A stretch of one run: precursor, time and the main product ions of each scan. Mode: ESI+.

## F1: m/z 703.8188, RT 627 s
[m/z 365.1371: 100 | m/z 117.0915: 27 | m/z 700.4896: 22 | m/z 621.4338: 15 | m/z 366.1400: 14 | m/z 81.0315: 14 | m/z 699.9750: 14 | m/z 247.8304: 14 | m/z 87.0465: 13 | m/z 99.0802: 13]

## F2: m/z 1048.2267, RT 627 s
[m/z 1046.7131: 100 | m/z 1048.2275: 87 | m/z 1044.7443: 26 | m/z 1044.2217: 24 | m/z 1045.2367: 21 | m/z 1045.7330: 13 | m/z 1046.2295: 8 | m/z 737.4958: 7 | m/z 87.0438: 6 | m/z 679.4618: 5]

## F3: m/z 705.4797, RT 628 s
[m/z 705.4788: 100 | m/z 365.1381: 78 | m/z 366.1423: 20 | m/z 703.8173: 16 | m/z 233.1724: 10 | m/z 305.8713: 9 | m/z 175.1354: 8 | m/z 679.4577: 8 | m/z 447.3057: 8 | m/z 429.2775: 8]

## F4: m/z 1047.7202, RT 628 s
[m/z 1047.7249: 100 | m/z 1045.2461: 33 | m/z 1044.7291: 30 | m/z 1045.7567: 22 | m/z 1044.2345: 15 | m/z 87.0445: 10 | m/z 1024.7190: 5 | m/z 1024.2390: 4 | m/z 1043.2506: 3 | m/z 203.1364: 3]

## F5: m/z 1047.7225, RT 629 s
[m/z 1047.7252: 100 | m/z 1044.7385: 17 | m/z 1045.2423: 13 | m/z 1044.2352: 10 | m/z 1045.7407: 10 | m/z 1024.2115: 6 | m/z 1024.6964: 5 | m/z 1023.7009: 3 | m/z 175.1374: 3 | m/z 1043.7812: 2]

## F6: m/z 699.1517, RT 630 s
[m/z 696.4686: 100 | m/z 696.1367: 81 | m/z 559.5176: 62 | m/z 696.8044: 53 | m/z 117.0876: 52 | m/z 696.7416: 44 | m/z 247.8290: 43 | m/z 87.0442: 42 | m/z 447.2879: 41 | m/z 233.1733: 35]

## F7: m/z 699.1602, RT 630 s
[m/z 696.1328: 100 | m/z 87.0437: 82 | m/z 696.8042: 79 | m/z 117.0885: 57 | m/z 247.8327: 55 | m/z 559.5179: 54 | m/z 696.4741: 53 | m/z 447.2955: 49 | m/z 560.5217: 47 | m/z 563.3791: 42]

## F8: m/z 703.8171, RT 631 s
[m/z 365.1357: 100 | m/z 703.8129: 35 | m/z 117.0909: 33 | m/z 621.4131: 31 | m/z 87.0433: 31 | m/z 679.4533: 29 | m/z 267.1766: 26 | m/z 366.1400: 22 | m/z 505.3297: 21 | m/z 325.2198: 21]

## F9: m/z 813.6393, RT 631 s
[m/z 813.6399: 100 | m/z 203.1263: 8 | m/z 283.2579: 7 | m/z 810.5831: 7 | m/z 793.5358: 6 | m/z 810.6870: 6 | m/z 809.5015: 6 | m/z 153.1374: 5 | m/z 559.5167: 5 | m/z 811.4634: 5]

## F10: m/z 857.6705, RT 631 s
[m/z 857.6678: 100 | m/z 803.2296: 14 | m/z 803.8939: 10 | m/z 283.2614: 9 | m/z 855.5861: 8 | m/z 559.5153: 8 | m/z 802.9017: 8 | m/z 803.5646: 7 | m/z 679.4595: 6 | m/z 284.2645: 5]

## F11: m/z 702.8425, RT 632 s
[m/z 365.1391: 100 | m/z 699.4728: 96 | m/z 117.0909: 71 | m/z 447.2935: 65 | m/z 505.3355: 62 | m/z 380.2448: 62 | m/z 87.0441: 56 | m/z 438.2906: 54 | m/z 389.2534: 53 | m/z 81.0306: 53]

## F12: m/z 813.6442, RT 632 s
[m/z 813.6407: 100 | m/z 812.0507: 9 | m/z 337.1064: 7 | m/z 706.1492: 7 | m/z 157.1212: 7 | m/z 706.4770: 6 | m/z 175.1175: 5 | m/z 811.6514: 5 | m/z 810.5568: 5 | m/z 283.2643: 5]

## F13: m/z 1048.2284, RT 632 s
[m/z 1048.2294: 100 | m/z 1046.7052: 51 | m/z 1045.7516: 16 | m/z 1045.2485: 12 | m/z 1046.2526: 10 | m/z 1044.7284: 8 | m/z 1044.2222: 6 | m/z 87.0438: 4 | m/z 1024.7065: 3 | m/z 969.6629: 3]

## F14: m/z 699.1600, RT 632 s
[m/z 87.0431: 100 | m/z 438.2897: 76 | m/z 467.3121: 69 | m/z 409.2741: 69 | m/z 447.2903: 68 | m/z 389.2505: 66 | m/z 117.0921: 55 | m/z 175.1312: 54 | m/z 305.8733: 54 | m/z 559.5308: 54]

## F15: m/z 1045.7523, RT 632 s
[m/z 1045.7452: 100 | m/z 1044.2207: 66 | m/z 87.0427: 22 | m/z 117.0894: 21 | m/z 796.5458: 18 | m/z 737.4973: 18 | m/z 1024.1908: 16 | m/z 157.1053: 14 | m/z 795.5460: 12 | m/z 1037.2272: 10]

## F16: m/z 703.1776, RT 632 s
[m/z 365.1355: 100 | m/z 117.0903: 66 | m/z 699.4800: 61 | m/z 679.4596: 58 | m/z 87.0433: 53 | m/z 186.1253: 50 | m/z 175.1352: 49 | m/z 563.3774: 49 | m/z 505.3308: 45 | m/z 467.3110: 45]

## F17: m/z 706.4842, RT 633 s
[m/z 706.4851: 100 | m/z 365.1345: 8 | m/z 704.4962: 7 | m/z 704.8305: 6 | m/z 117.0909: 4 | m/z 247.8286: 3 | m/z 186.1245: 3 | m/z 467.3088: 3 | m/z 99.0796: 3 | m/z 704.1482: 3]

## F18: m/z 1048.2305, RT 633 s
[m/z 1048.2277: 100 | m/z 1046.7015: 27 | m/z 1046.2507: 11 | m/z 1045.7452: 10 | m/z 1045.2473: 10 | m/z 87.0436: 4 | m/z 1044.7338: 4 | m/z 1044.2408: 3 | m/z 737.4948: 3 | m/z 911.6313: 3]

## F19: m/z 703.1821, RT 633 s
[m/z 117.0913: 100 | m/z 365.1357: 99 | m/z 389.2536: 86 | m/z 621.4246: 77 | m/z 305.8709: 70 | m/z 699.4724: 67 | m/z 447.2919: 62 | m/z 233.1718: 59 | m/z 438.2869: 58 | m/z 505.3354: 57]

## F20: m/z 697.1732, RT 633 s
[m/z 117.0894: 100 | m/z 99.0806: 82 | m/z 409.2675: 78 | m/z 505.3423: 67 | m/z 389.2491: 65 | m/z 81.0307: 63 | m/z 695.4724: 62 | m/z 247.8306: 60 | m/z 273.1860: 59 | m/z 694.9734: 56]

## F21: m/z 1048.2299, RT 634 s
[m/z 1048.2325: 100 | m/z 1046.7092: 23 | m/z 1045.7529: 11 | m/z 1045.2617: 8 | m/z 1046.2618: 7 | m/z 737.5077: 4 | m/z 1044.2223: 4 | m/z 1044.7205: 4 | m/z 87.0432: 3 | m/z 853.5854: 3]

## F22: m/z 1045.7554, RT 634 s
[m/z 1045.7538: 100 | m/z 853.5848: 54 | m/z 737.5081: 42 | m/z 1024.2059: 38 | m/z 679.4520: 34 | m/z 1044.2323: 33 | m/z 117.0917: 29 | m/z 175.1335: 28 | m/z 969.6577: 28 | m/z 911.6284: 28]

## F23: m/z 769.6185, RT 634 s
[m/z 769.6169: 100 | m/z 767.4885: 7 | m/z 133.0857: 7 | m/z 765.4820: 6 | m/z 766.6462: 5 | m/z 767.5212: 5 | m/z 284.2646: 5 | m/z 102.0718: 5 | m/z 699.4868: 4 | m/z 766.4951: 4]

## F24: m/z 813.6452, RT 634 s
[m/z 813.6429: 100 | m/z 811.6156: 5 | m/z 812.0582: 5 | m/z 809.6857: 4 | m/z 284.2703: 4 | m/z 810.5835: 3 | m/z 809.9022: 3 | m/z 87.0439: 3 | m/z 283.2621: 3 | m/z 337.0952: 3]

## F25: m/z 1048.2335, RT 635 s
[m/z 1048.2318: 100 | m/z 1045.7588: 15 | m/z 1046.7101: 13 | m/z 1045.2523: 11 | m/z 1046.2523: 10 | m/z 737.5020: 4 | m/z 1044.7299: 3 | m/z 795.5471: 2 | m/z 853.5962: 2 | m/z 1044.2191: 2]

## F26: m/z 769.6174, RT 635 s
[m/z 769.6204: 100 | m/z 283.2667: 5 | m/z 766.5921: 4 | m/z 101.0720: 4 | m/z 115.0791: 3 | m/z 706.1469: 3 | m/z 687.1589: 3 | m/z 284.2755: 3 | m/z 447.3194: 3 | m/z 765.6743: 3]

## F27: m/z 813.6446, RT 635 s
[m/z 813.6420: 100 | m/z 811.5769: 7 | m/z 284.2679: 5 | m/z 706.1541: 5 | m/z 812.0510: 4 | m/z 809.6031: 3 | m/z 679.4626: 3 | m/z 809.6614: 3 | m/z 810.6655: 3 | m/z 810.7155: 3]

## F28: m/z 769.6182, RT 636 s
[m/z 769.6191: 100 | m/z 337.1069: 3 | m/z 767.5997: 3 | m/z 706.4786: 3 | m/z 283.2643: 3 | m/z 365.1422: 3 | m/z 765.5145: 3 | m/z 767.8041: 3 | m/z 706.8087: 3 | m/z 765.5651: 3]

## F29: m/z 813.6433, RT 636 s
[m/z 813.6442: 100 | m/z 87.0423: 6 | m/z 809.6855: 6 | m/z 810.5570: 5 | m/z 812.0676: 4 | m/z 810.6953: 4 | m/z 284.2746: 4 | m/z 810.8904: 4 | m/z 676.4479: 4 | m/z 769.0447: 3]

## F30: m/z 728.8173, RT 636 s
[m/z 685.4395: 100 | m/z 706.4865: 76 | m/z 686.4426: 59 | m/z 706.8197: 57 | m/z 706.1503: 54 | m/z 725.5901: 54 | m/z 726.5961: 34 | m/z 707.1656: 32 | m/z 725.5001: 29 | m/z 725.1512: 23]

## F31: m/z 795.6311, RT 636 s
[m/z 795.6339: 100 | m/z 793.4896: 79 | m/z 175.1329: 38 | m/z 447.2973: 26 | m/z 467.3114: 26 | m/z 380.2436: 23 | m/z 612.4182: 22 | m/z 81.0299: 21 | m/z 505.3371: 20 | m/z 554.3757: 19]

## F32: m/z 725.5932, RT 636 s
[m/z 685.4344: 100 | m/z 725.5908: 64 | m/z 686.4393: 41 | m/z 706.4864: 41 | m/z 706.1517: 36 | m/z 706.8259: 34 | m/z 687.4504: 15 | m/z 707.1462: 14 | m/z 705.8191: 8 | m/z 87.0429: 8]

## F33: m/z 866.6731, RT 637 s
[m/z 866.6750: 100 | m/z 863.5759: 16 | m/z 864.5682: 11 | m/z 862.0697: 6 | m/z 706.4802: 6 | m/z 117.0936: 5 | m/z 579.4157: 5 | m/z 175.1322: 5 | m/z 787.0316: 4 | m/z 862.2795: 4]

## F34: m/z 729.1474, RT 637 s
[m/z 685.4384: 100 | m/z 706.4871: 79 | m/z 706.1537: 60 | m/z 725.5952: 44 | m/z 686.4444: 43 | m/z 727.4783: 39 | m/z 706.8225: 39 | m/z 725.4863: 35 | m/z 726.5977: 24 | m/z 725.8381: 21]

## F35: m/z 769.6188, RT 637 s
[m/z 769.6191: 100 | m/z 706.8308: 8 | m/z 766.6332: 6 | m/z 766.5553: 4 | m/z 284.2750: 4 | m/z 158.9627: 4 | m/z 767.6132: 3 | m/z 765.5122: 3 | m/z 765.6580: 3 | m/z 365.1368: 3]

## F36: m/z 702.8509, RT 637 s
[m/z 409.2689: 100 | m/z 505.3352: 100 | m/z 447.2939: 99 | m/z 563.3782: 92 | m/z 365.1386: 89 | m/z 679.4644: 88 | m/z 389.2527: 87 | m/z 438.2889: 86 | m/z 117.0919: 83 | m/z 621.4223: 81]

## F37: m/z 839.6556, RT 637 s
[m/z 839.6627: 100 | m/z 310.2819: 9 | m/z 682.6465: 8 | m/z 836.6129: 6 | m/z 706.4984: 6 | m/z 835.7421: 5 | m/z 822.2100: 5 | m/z 836.4250: 5 | m/z 837.7227: 5 | m/z 837.5832: 5]

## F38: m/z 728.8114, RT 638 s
[m/z 685.4379: 100 | m/z 706.4883: 88 | m/z 725.5938: 81 | m/z 686.4392: 65 | m/z 706.1523: 59 | m/z 706.8213: 43 | m/z 725.4951: 43 | m/z 725.1555: 39 | m/z 726.6002: 29 | m/z 725.8315: 28]

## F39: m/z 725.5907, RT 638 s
[m/z 685.4375: 100 | m/z 725.5900: 95 | m/z 706.4896: 61 | m/z 706.1508: 54 | m/z 686.4362: 48 | m/z 706.8212: 26 | m/z 707.1629: 17 | m/z 687.4439: 12 | m/z 87.0422: 11 | m/z 723.5768: 9]

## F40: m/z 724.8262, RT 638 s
[m/z 685.4373: 100 | m/z 706.4887: 64 | m/z 686.4418: 51 | m/z 724.8228: 45 | m/z 706.1548: 39 | m/z 706.8295: 29 | m/z 723.1608: 15 | m/z 721.5091: 11 | m/z 706.0172: 10 | m/z 159.1400: 9]

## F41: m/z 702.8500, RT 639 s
[m/z 365.1380: 100 | m/z 679.4598: 92 | m/z 505.3371: 77 | m/z 447.2952: 77 | m/z 467.3103: 76 | m/z 621.4202: 76 | m/z 467.8136: 71 | m/z 389.2515: 69 | m/z 438.2910: 67 | m/z 117.0916: 64]

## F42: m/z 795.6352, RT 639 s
[m/z 795.6368: 100 | m/z 793.4935: 73 | m/z 117.0905: 32 | m/z 438.2912: 24 | m/z 267.1805: 20 | m/z 467.3087: 20 | m/z 409.2696: 18 | m/z 496.3337: 17 | m/z 505.3333: 17 | m/z 612.4134: 17]

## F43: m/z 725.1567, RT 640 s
[m/z 725.1570: 100 | m/z 685.4352: 96 | m/z 706.4841: 63 | m/z 686.4424: 52 | m/z 706.1550: 35 | m/z 706.8231: 33 | m/z 723.5029: 28 | m/z 87.0437: 17 | m/z 723.1608: 17 | m/z 707.1529: 12]

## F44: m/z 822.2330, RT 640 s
[m/z 822.2214: 100 | m/z 820.2419: 59 | m/z 803.2217: 56 | m/z 802.8873: 40 | m/z 820.5538: 40 | m/z 803.5626: 30 | m/z 819.8857: 18 | m/z 819.6049: 12 | m/z 818.5878: 11 | m/z 803.8953: 11]

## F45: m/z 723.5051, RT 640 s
[m/z 685.4381: 100 | m/z 686.4486: 36 | m/z 723.5050: 32 | m/z 706.1488: 25 | m/z 706.4918: 23 | m/z 283.2617: 22 | m/z 721.5138: 18 | m/z 720.6339: 14 | m/z 720.8170: 13 | m/z 87.0428: 11]

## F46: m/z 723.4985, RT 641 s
[m/z 685.4368: 100 | m/z 723.5085: 43 | m/z 686.4355: 29 | m/z 720.6349: 23 | m/z 283.2606: 22 | m/z 719.8580: 20 | m/z 721.5002: 18 | m/z 721.6450: 18 | m/z 337.1140: 17 | m/z 720.0017: 16]

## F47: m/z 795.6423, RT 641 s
[m/z 795.6329: 100 | m/z 793.4952: 28 | m/z 117.0899: 11 | m/z 737.5015: 11 | m/z 505.3367: 11 | m/z 447.2905: 9 | m/z 99.0797: 9 | m/z 525.3580: 9 | m/z 496.3381: 9 | m/z 389.2521: 8]

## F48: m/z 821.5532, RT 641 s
[m/z 821.5504: 100 | m/z 803.2208: 81 | m/z 819.9033: 56 | m/z 802.8876: 56 | m/z 87.0436: 49 | m/z 803.5634: 38 | m/z 818.5919: 30 | m/z 818.9241: 29 | m/z 117.0901: 25 | m/z 525.3515: 25]

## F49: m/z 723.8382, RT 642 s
[m/z 685.4372: 100 | m/z 723.8421: 41 | m/z 686.4397: 33 | m/z 87.0442: 29 | m/z 721.5081: 29 | m/z 706.4890: 23 | m/z 706.1517: 19 | m/z 721.8413: 17 | m/z 229.1463: 13 | m/z 720.6376: 11]

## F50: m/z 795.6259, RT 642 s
[m/z 795.6344: 100 | m/z 793.5004: 25 | m/z 247.8332: 11 | m/z 467.3065: 10 | m/z 325.2196: 9 | m/z 737.5015: 9 | m/z 99.0805: 8 | m/z 438.2891: 7 | m/z 409.2679: 7 | m/z 792.5425: 7]

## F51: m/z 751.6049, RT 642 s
[m/z 751.6064: 100 | m/z 749.8350: 22 | m/z 749.5070: 21 | m/z 725.1446: 7 | m/z 726.8229: 6 | m/z 706.1411: 5 | m/z 309.2832: 5 | m/z 706.4855: 5 | m/z 748.5344: 5 | m/z 725.4976: 5]

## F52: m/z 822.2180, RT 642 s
[m/z 822.2294: 100 | m/z 802.8942: 36 | m/z 803.2143: 36 | m/z 820.2425: 27 | m/z 820.5724: 25 | m/z 819.9002: 25 | m/z 87.0441: 19 | m/z 803.5529: 13 | m/z 803.8930: 13 | m/z 117.0903: 12]

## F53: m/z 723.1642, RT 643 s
[m/z 685.4372: 100 | m/z 723.1644: 66 | m/z 721.5031: 46 | m/z 87.0445: 43 | m/z 686.4383: 34 | m/z 720.6375: 30 | m/z 283.2661: 26 | m/z 721.6312: 23 | m/z 157.1235: 21 | m/z 295.8615: 20]

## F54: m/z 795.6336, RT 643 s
[m/z 795.6348: 100 | m/z 793.4912: 36 | m/z 496.3310: 11 | m/z 621.4189: 9 | m/z 679.4573: 9 | m/z 117.0908: 8 | m/z 747.4908: 8 | m/z 447.2930: 8 | m/z 389.2542: 7 | m/z 175.1333: 7]

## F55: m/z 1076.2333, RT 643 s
[m/z 1076.2305: 100 | m/z 1073.2509: 17 | m/z 1073.7488: 17 | m/z 1047.7317: 11 | m/z 87.0430: 9 | m/z 1074.2675: 8 | m/z 1053.2205: 6 | m/z 1073.8229: 6 | m/z 1048.2216: 5 | m/z 203.1292: 5]

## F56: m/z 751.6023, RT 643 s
[m/z 751.6071: 100 | m/z 748.5137: 9 | m/z 749.5121: 7 | m/z 749.8380: 6 | m/z 748.1738: 6 | m/z 706.4956: 6 | m/z 725.8336: 6 | m/z 90.9744: 5 | m/z 748.5828: 4 | m/z 363.9246: 4]

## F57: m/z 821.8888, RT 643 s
[m/z 821.8908: 100 | m/z 820.2324: 34 | m/z 803.2201: 33 | m/z 819.9136: 28 | m/z 87.0427: 18 | m/z 803.5567: 15 | m/z 200.1210: 14 | m/z 81.0316: 14 | m/z 802.8972: 9 | m/z 706.8256: 8]

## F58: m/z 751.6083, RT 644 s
[m/z 751.6080: 100 | m/z 749.4972: 17 | m/z 749.8345: 15 | m/z 748.1686: 12 | m/z 725.4933: 11 | m/z 749.0209: 9 | m/z 706.1520: 8 | m/z 725.1519: 7 | m/z 725.8220: 7 | m/z 748.5133: 5]

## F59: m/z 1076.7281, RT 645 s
[m/z 1076.7368: 100 | m/z 1073.7402: 25 | m/z 1073.2462: 25 | m/z 1053.2318: 14 | m/z 1074.7579: 12 | m/z 1074.2505: 11 | m/z 1052.7308: 6 | m/z 87.0436: 6 | m/z 1048.2379: 6 | m/z 1048.2799: 5]

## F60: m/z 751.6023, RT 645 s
[m/z 751.6053: 100 | m/z 725.5025: 19 | m/z 749.8442: 14 | m/z 725.8293: 12 | m/z 749.5060: 10 | m/z 706.1511: 10 | m/z 748.5146: 9 | m/z 748.4608: 5 | m/z 726.8413: 5 | m/z 749.4436: 5]

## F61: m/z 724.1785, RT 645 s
[m/z 685.4390: 100 | m/z 724.1711: 48 | m/z 686.4358: 47 | m/z 283.2667: 33 | m/z 721.5858: 29 | m/z 87.0448: 29 | m/z 721.4981: 29 | m/z 200.1193: 23 | m/z 722.5090: 22 | m/z 720.6274: 20]

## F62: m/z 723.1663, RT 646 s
[m/z 685.4363: 100 | m/z 283.2643: 62 | m/z 686.4481: 62 | m/z 87.0439: 43 | m/z 721.5063: 39 | m/z 720.6237: 35 | m/z 723.1719: 33 | m/z 186.1237: 29 | m/z 233.1737: 28 | m/z 117.0903: 23]

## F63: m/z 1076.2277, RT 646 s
[m/z 1076.2274: 100 | m/z 1073.7600: 17 | m/z 87.0444: 17 | m/z 1074.2495: 14 | m/z 1073.2421: 13 | m/z 1048.2385: 8 | m/z 1053.2285: 8 | m/z 1052.7141: 5 | m/z 1053.7244: 5 | m/z 203.1244: 4]

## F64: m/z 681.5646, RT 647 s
[m/z 365.1376: 100 | m/z 337.1061: 55 | m/z 681.5682: 55 | m/z 366.1406: 26 | m/z 338.1093: 10 | m/z 678.4234: 8 | m/z 663.4561: 7 | m/z 495.2615: 4 | m/z 607.3909: 3 | m/z 367.1464: 3]

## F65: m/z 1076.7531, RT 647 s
[m/z 1074.2634: 100 | m/z 1073.7654: 97 | m/z 1073.2467: 74 | m/z 1074.7878: 60 | m/z 87.0454: 41 | m/z 1053.2296: 29 | m/z 1024.2238: 28 | m/z 621.4107: 27 | m/z 1075.2510: 26 | m/z 200.1233: 24]

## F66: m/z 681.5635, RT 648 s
[m/z 365.1373: 100 | m/z 337.1046: 46 | m/z 681.5630: 41 | m/z 366.1421: 16 | m/z 678.4120: 8 | m/z 338.1154: 7 | m/z 679.4579: 5 | m/z 663.4520: 5 | m/z 664.4713: 4 | m/z 367.1433: 4]

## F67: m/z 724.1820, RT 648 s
[m/z 685.4379: 100 | m/z 724.1764: 48 | m/z 87.0439: 31 | m/z 117.0900: 31 | m/z 686.4390: 27 | m/z 175.1327: 23 | m/z 283.2639: 22 | m/z 679.4556: 21 | m/z 718.5032: 20 | m/z 721.5120: 19]

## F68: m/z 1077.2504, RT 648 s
[m/z 1077.2462: 100 | m/z 1075.7260: 57 | m/z 1074.2654: 17 | m/z 1074.7788: 9 | m/z 1073.7539: 8 | m/z 1075.2780: 7 | m/z 175.1319: 5 | m/z 1053.2173: 4 | m/z 737.5047: 4 | m/z 621.4229: 3]

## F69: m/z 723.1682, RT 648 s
[m/z 685.4313: 100 | m/z 283.2650: 60 | m/z 721.5004: 51 | m/z 117.0901: 41 | m/z 720.6389: 41 | m/z 389.2506: 37 | m/z 157.1220: 34 | m/z 467.3123: 30 | m/z 447.2966: 30 | m/z 718.5007: 29]

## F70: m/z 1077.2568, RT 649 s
[m/z 1077.2494: 100 | m/z 1075.7286: 66 | m/z 1074.7714: 13 | m/z 87.0434: 11 | m/z 1074.2689: 11 | m/z 1073.7423: 9 | m/z 1075.2954: 6 | m/z 1053.7213: 6 | m/z 1073.2655: 6 | m/z 117.0872: 4]

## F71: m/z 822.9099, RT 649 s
[m/z 822.9019: 100 | m/z 820.9155: 45 | m/z 820.5704: 34 | m/z 803.5546: 30 | m/z 803.2173: 29 | m/z 802.8813: 27 | m/z 821.2493: 26 | m/z 819.8925: 16 | m/z 803.9011: 15 | m/z 820.2337: 15]

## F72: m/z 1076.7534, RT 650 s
[m/z 1076.7496: 100 | m/z 1074.7778: 10 | m/z 1074.2800: 9 | m/z 1073.7565: 7 | m/z 117.0890: 5 | m/z 1073.2489: 4 | m/z 1075.2153: 3 | m/z 81.0293: 3 | m/z 795.5347: 3 | m/z 738.4968: 3]

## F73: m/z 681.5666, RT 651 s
[m/z 365.1375: 100 | m/z 681.5715: 58 | m/z 337.1078: 35 | m/z 366.1403: 19 | m/z 338.1108: 10 | m/z 678.4087: 8 | m/z 679.4579: 5 | m/z 663.4526: 3 | m/z 365.0815: 2 | m/z 677.4127: 2]

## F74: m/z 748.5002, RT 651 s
[m/z 725.5001: 100 | m/z 725.8334: 96 | m/z 744.4966: 64 | m/z 726.1694: 60 | m/z 744.8464: 57 | m/z 726.4988: 45 | m/z 676.5809: 30 | m/z 677.5977: 30 | m/z 309.2816: 24 | m/z 745.1812: 24]

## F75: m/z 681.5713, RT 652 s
[m/z 365.1384: 100 | m/z 681.5641: 52 | m/z 337.1067: 44 | m/z 366.1417: 23 | m/z 338.1096: 8 | m/z 678.4170: 7 | m/z 679.4152: 3 | m/z 679.4727: 3 | m/z 663.4585: 3 | m/z 677.4109: 3]

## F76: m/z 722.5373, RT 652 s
[m/z 117.0904: 100 | m/z 685.4359: 81 | m/z 325.2234: 76 | m/z 389.2578: 66 | m/z 305.8721: 66 | m/z 438.2929: 60 | m/z 563.3788: 55 | m/z 505.3374: 51 | m/z 719.4988: 50 | m/z 87.0438: 49]

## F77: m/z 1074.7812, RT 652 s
[m/z 1074.7828: 100 | m/z 911.6322: 29 | m/z 854.5981: 29 | m/z 621.4188: 29 | m/z 244.1678: 26 | m/z 795.5430: 26 | m/z 1071.7830: 26 | m/z 175.1346: 24 | m/z 87.0441: 23 | m/z 505.3455: 22]

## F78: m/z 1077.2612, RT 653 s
[m/z 1077.2548: 100 | m/z 1075.7275: 16 | m/z 1074.7825: 9 | m/z 1075.2776: 8 | m/z 1074.2803: 6 | m/z 87.0453: 3 | m/z 505.3315: 3 | m/z 911.6084: 2 | m/z 563.3863: 2 | m/z 447.2982: 2]

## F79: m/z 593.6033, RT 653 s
[m/z 310.3141: 100 | m/z 593.6010: 54 | m/z 311.3158: 16 | m/z 309.3289: 14 | m/z 327.3356: 9 | m/z 590.7410: 9 | m/z 328.3443: 8 | m/z 591.3719: 5 | m/z 310.2559: 5 | m/z 590.0588: 4]

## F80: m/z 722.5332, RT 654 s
[m/z 447.2978: 100 | m/z 117.0915: 87 | m/z 685.4438: 85 | m/z 467.3103: 75 | m/z 679.4661: 75 | m/z 505.3401: 67 | m/z 409.2721: 67 | m/z 267.1794: 65 | m/z 325.2206: 63 | m/z 563.3817: 61]

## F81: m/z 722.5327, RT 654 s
[m/z 117.0920: 100 | m/z 679.4602: 93 | m/z 496.3300: 93 | m/z 409.2677: 90 | m/z 525.3521: 82 | m/z 685.4352: 82 | m/z 467.3091: 81 | m/z 621.4205: 76 | m/z 305.8751: 74 | m/z 447.2930: 73]

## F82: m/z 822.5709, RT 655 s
[m/z 822.5707: 100 | m/z 820.5831: 27 | m/z 820.9252: 21 | m/z 819.9141: 10 | m/z 821.0663: 10 | m/z 820.2480: 10 | m/z 786.5394: 7 | m/z 802.8896: 7 | m/z 819.5779: 6 | m/z 803.2184: 6]

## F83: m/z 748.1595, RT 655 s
[m/z 725.8413: 100 | m/z 725.4994: 65 | m/z 744.5092: 49 | m/z 744.8433: 47 | m/z 726.1725: 37 | m/z 726.5019: 37 | m/z 745.5164: 26 | m/z 309.2794: 22 | m/z 727.1688: 16 | m/z 744.1803: 12]

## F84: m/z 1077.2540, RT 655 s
[m/z 1077.2549: 100 | m/z 1074.7791: 12 | m/z 1075.2749: 11 | m/z 1074.2723: 9 | m/z 1075.7334: 8 | m/z 911.6354: 4 | m/z 99.0815: 3 | m/z 969.6713: 3 | m/z 679.4626: 3 | m/z 738.5172: 3]

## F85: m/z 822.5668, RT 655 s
[m/z 822.5668: 100 | m/z 820.5677: 26 | m/z 820.8959: 14 | m/z 803.5535: 11 | m/z 819.9043: 9 | m/z 819.6002: 7 | m/z 615.5822: 7 | m/z 99.0807: 7 | m/z 802.8784: 7 | m/z 737.5062: 7]

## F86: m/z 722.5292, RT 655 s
[m/z 99.0799: 100 | m/z 679.4610: 99 | m/z 685.4395: 92 | m/z 563.3690: 91 | m/z 117.0909: 88 | m/z 467.3059: 86 | m/z 325.2223: 83 | m/z 621.4205: 79 | m/z 447.2925: 70 | m/z 175.1335: 70]

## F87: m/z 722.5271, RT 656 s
[m/z 679.4573: 100 | m/z 467.3121: 92 | m/z 438.2872: 88 | m/z 685.4330: 85 | m/z 117.0910: 85 | m/z 175.1339: 82 | m/z 99.0794: 80 | m/z 409.2692: 76 | m/z 496.3289: 74 | m/z 563.3812: 72]

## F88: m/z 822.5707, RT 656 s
[m/z 822.5714: 100 | m/z 820.5765: 35 | m/z 820.9179: 29 | m/z 819.8961: 11 | m/z 101.0974: 8 | m/z 87.0424: 8 | m/z 438.2848: 7 | m/z 175.1329: 6 | m/z 819.5990: 6 | m/z 157.1260: 6]

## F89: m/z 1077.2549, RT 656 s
[m/z 1077.2512: 100 | m/z 1075.2755: 11 | m/z 1074.7833: 10 | m/z 1074.2646: 9 | m/z 679.4640: 3 | m/z 911.6137: 3 | m/z 795.5388: 2 | m/z 157.1235: 2 | m/z 737.4910: 2 | m/z 796.5554: 2]

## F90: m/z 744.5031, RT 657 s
[m/z 744.5026: 100 | m/z 725.8367: 64 | m/z 725.4958: 43 | m/z 726.1647: 39 | m/z 742.8454: 26 | m/z 742.5176: 23 | m/z 81.0308: 11 | m/z 741.5604: 11 | m/z 87.0421: 11 | m/z 309.2811: 10]

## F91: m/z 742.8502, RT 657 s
[m/z 742.8561: 100 | m/z 725.8327: 92 | m/z 725.5005: 64 | m/z 87.0437: 58 | m/z 365.1345: 34 | m/z 609.4789: 32 | m/z 81.0314: 31 | m/z 726.1685: 29 | m/z 200.1197: 27 | m/z 455.3118: 25]

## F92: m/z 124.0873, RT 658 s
[m/z 124.0873: 100 | m/z 123.0919: 38 | m/z 123.9637: 10 | m/z 124.0385: 2 | m/z 123.9348: 1]

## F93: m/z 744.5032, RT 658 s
[m/z 744.5044: 100 | m/z 725.4990: 63 | m/z 725.8340: 63 | m/z 726.1711: 48 | m/z 87.0433: 17 | m/z 726.4998: 16 | m/z 742.5159: 15 | m/z 200.1241: 15 | m/z 742.8406: 11 | m/z 741.5429: 11]

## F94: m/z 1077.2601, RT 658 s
[m/z 1077.2535: 100 | m/z 1074.7797: 17 | m/z 1074.2765: 9 | m/z 1075.2806: 6 | m/z 1075.7189: 5 | m/z 737.5083: 5 | m/z 679.4631: 3 | m/z 795.5584: 3 | m/z 680.4636: 3 | m/z 969.6812: 2]

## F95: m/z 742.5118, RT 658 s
[m/z 742.5157: 100 | m/z 87.0450: 75 | m/z 725.4937: 72 | m/z 726.1699: 51 | m/z 740.8647: 36 | m/z 728.8272: 31 | m/z 81.0317: 30 | m/z 739.5978: 28 | m/z 725.8202: 27 | m/z 669.4987: 26]

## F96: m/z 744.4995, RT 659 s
[m/z 744.5013: 100 | m/z 725.8328: 62 | m/z 725.5069: 47 | m/z 726.1667: 36 | m/z 742.8483: 31 | m/z 742.5144: 25 | m/z 726.5019: 14 | m/z 87.0438: 12 | m/z 741.1949: 9 | m/z 203.1288: 8]

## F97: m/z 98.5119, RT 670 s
[m/z 87.0038: 100 | m/z 97.0104: 62 | m/z 96.0114: 60 | m/z 77.9961: 13 | m/z 84.9553: 8 | m/z 90.9494: 8 | m/z 88.0039: 7 | m/z 89.9513: 6 | m/z 74.9786: 6 | m/z 86.0052: 5]

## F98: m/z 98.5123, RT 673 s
[m/z 96.0099: 100 | m/z 87.0035: 96 | m/z 97.0109: 25 | m/z 95.0122: 8 | m/z 88.0076: 7 | m/z 88.9530: 4 | m/z 89.0748: 4 | m/z 90.9494: 4 | m/z 86.9047: 4]

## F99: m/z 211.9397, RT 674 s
[m/z 211.9422: 100 | m/z 149.0592: 86 | m/z 188.9259: 45 | m/z 105.0326: 41 | m/z 150.0632: 39 | m/z 193.9376: 34 | m/z 106.0376: 20 | m/z 170.9129: 16 | m/z 208.9316: 14 | m/z 208.9689: 12]

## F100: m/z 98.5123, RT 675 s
[m/z 87.0044: 100 | m/z 96.0087: 79 | m/z 97.0102: 17 | m/z 90.9470: 15 | m/z 88.9530: 13 | m/z 95.0106: 13 | m/z 88.0048: 11 | m/z 80.9733: 8 | m/z 78.0026: 7 | m/z 86.0052: 7]

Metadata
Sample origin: Homo sapiens
Mass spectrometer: maXis
Material: feces
Project: Danone fermentation study
Repository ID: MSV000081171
